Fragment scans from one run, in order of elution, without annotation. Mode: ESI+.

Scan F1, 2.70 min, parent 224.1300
79.052 [23], 81.072 [18], 82.061 [43], 82.069 [63], 93.070 [23], 94.063 [20], 97.973 [15], 101.089 [15], 105.069 [24], 107.048 [16], 107.081 [22], 119.084 [41], 119.093 [28], 122.065 [18], 122.100 [100], 123.038 [16], 123.082 [25], 124.077 [75], 136.047 [28], 136.111 [61], 136.120 [22], 137.091 [17], 137.963 [16], 138.057 [30], 142.087 [32], 152.065 [24], 152.071 [25], 153.077 [21]

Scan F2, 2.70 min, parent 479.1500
138.053 [4], 166.099 [4], 171.057 [4], 171.067 [12], 198.066 [5], 203.063 [6], 204.095 [4], 271.124 [7], 287.108 [5], 289.096 [5], 331.103 [51], 331.115 [10], 332.109 [5], 333.119 [62], 334.114 [7], 343.138 [4], 349.116 [59], 350.115 [18], 392.169 [4], 413.735 [4], 417.158 [24], 417.176 [55], 417.200 [9], 418.173 [24], 419.160 [6], 433.168 [100], 434.170 [14], 461.164 [33]

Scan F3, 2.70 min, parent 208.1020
84.959 [100], 91.055 [8], 93.070 [12], 103.056 [10], 108.081 [9], 117.068 [8], 120.081 [9], 120.089 [10], 120.957 [14], 121.087 [9], 121.096 [11], 127.049 [18], 127.058 [7], 134.062 [9], 134.080 [7], 134.097 [40], 136.124 [10], 137.087 [10], 138.089 [18], 147.050 [8], 148.112 [21], 151.100 [7], 162.127 [13], 162.143 [11], 163.063 [7], 174.095 [8], 175.098 [14], 177.091 [8]

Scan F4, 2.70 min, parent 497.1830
86.097 [17], 97.033 [10], 138.054 [19], 166.090 [9], 178.082 [8], 180.070 [10], 184.066 [9], 196.096 [12], 243.061 [8], 243.102 [14], 272.032 [16], 297.141 [10], 298.091 [28], 298.107 [24], 302.168 [12], 316.159 [8], 318.995 [8], 323.125 [38], 336.151 [16], 351.119 [93], 355.930 [10], 362.043 [9], 369.130 [100], 407.054 [13], 443.037 [8], 453.170 [10], 454.177 [9], 492.702 [11]

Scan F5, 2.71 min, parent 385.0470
114.090 [13], 126.062 [13], 148.085 [13], 151.097 [15], 160.065 [19], 174.161 [17], 179.007 [21], 181.084 [19], 181.094 [15], 182.097 [18], 189.043 [14], 199.023 [15], 199.034 [17], 207.100 [13], 208.091 [14], 209.042 [100], 225.052 [17], 228.102 [13], 237.055 [40], 238.064 [13], 252.052 [17], 256.134 [17], 259.133 [15], 269.140 [37], 274.203 [13], 295.026 [15], 322.125 [20], 339.061 [13]

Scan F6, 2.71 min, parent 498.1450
86.097 [2], 96.083 [3], 126.056 [3], 131.072 [3], 134.032 [5], 238.126 [6], 259.088 [4], 288.148 [3], 298.087 [11], 298.101 [6], 323.122 [27], 351.118 [27], 351.138 [5], 351.207 [2], 352.126 [4], 369.127 [100], 370.117 [3], 370.132 [12], 370.147 [4], 435.187 [3], 452.166 [3], 453.142 [3], 480.143 [4], 481.214 [3], 481.238 [3]

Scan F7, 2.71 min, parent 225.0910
79.054 [35], 81.071 [100], 91.061 [22], 93.066 [18], 94.064 [22], 95.083 [25], 95.089 [22], 105.068 [18], 105.073 [54], 108.081 [23], 110.063 [21], 111.041 [18], 119.089 [98], 120.083 [17], 120.093 [31], 121.069 [28], 121.088 [33], 121.102 [28], 122.066 [41], 122.094 [84], 122.101 [47], 123.081 [27], 134.097 [20], 136.113 [58], 138.967 [22], 147.077 [28], 164.118 [17], 182.121 [25]

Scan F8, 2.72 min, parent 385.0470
93.050 [28], 98.096 [16], 105.081 [11], 112.080 [12], 116.106 [20], 136.077 [15], 174.116 [11], 177.090 [13], 181.084 [42], 196.055 [17], 199.025 [22], 209.044 [100], 220.081 [13], 220.103 [14], 222.032 [14], 222.114 [13], 224.135 [15], 224.942 [12], 231.105 [15], 237.060 [91], 255.042 [19], 281.075 [11], 286.174 [19], 316.131 [15], 326.104 [37], 330.183 [26], 367.178 [11], 368.202 [12]

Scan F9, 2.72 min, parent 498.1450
88.049 [4], 151.118 [3], 298.079 [3], 298.090 [10], 323.123 [41], 324.139 [3], 339.212 [4], 351.105 [8], 351.121 [30], 352.124 [5], 369.128 [100], 370.139 [11], 454.172 [3]

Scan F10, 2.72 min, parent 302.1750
72.080 [30], 72.086 [25], 84.079 [24], 86.096 [100], 100.077 [9], 104.975 [13], 109.086 [8], 111.052 [11], 112.077 [13], 116.108 [11], 120.087 [16], 123.076 [9], 124.118 [8], 125.064 [10], 125.984 [9], 129.103 [67], 140.068 [8], 149.063 [10], 155.003 [10], 158.102 [10], 185.162 [18], 185.171 [14], 189.140 [14], 225.973 [14], 228.090 [9], 254.173 [17], 266.167 [11], 266.178 [10]

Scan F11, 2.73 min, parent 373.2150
68.049 [5], 72.048 [5], 84.047 [17], 86.098 [79], 87.107 [4], 116.071 [6], 123.084 [5], 127.046 [7], 130.049 [100], 131.057 [5], 138.128 [5], 147.076 [84], 156.143 [6], 186.088 [4], 199.165 [8], 199.183 [32], 208.093 [5], 230.220 [5], 243.132 [7], 260.161 [16], 260.174 [6], 261.168 [6], 267.144 [4], 274.088 [6], 302.169 [5], 310.151 [6], 356.159 [5], 356.251 [7]

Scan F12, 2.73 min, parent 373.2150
84.043 [4], 84.088 [11], 86.096 [54], 98.094 [4], 111.085 [4], 114.094 [4], 116.108 [7], 130.051 [100], 131.052 [7], 147.078 [87], 148.080 [11], 182.158 [9], 199.184 [28], 211.144 [5], 224.108 [6], 229.186 [4], 230.138 [6], 240.208 [6], 242.166 [6], 255.123 [4], 260.156 [11], 276.122 [4], 283.086 [7], 291.047 [4], 298.109 [7], 312.265 [5], 313.140 [4], 356.234 [4]

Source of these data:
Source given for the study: cover crops
Preparation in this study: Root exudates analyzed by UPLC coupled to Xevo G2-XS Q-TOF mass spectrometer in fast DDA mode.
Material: root exudate
Dataset: CoverCrop RootExudates LCMS/MS DDA
Accession: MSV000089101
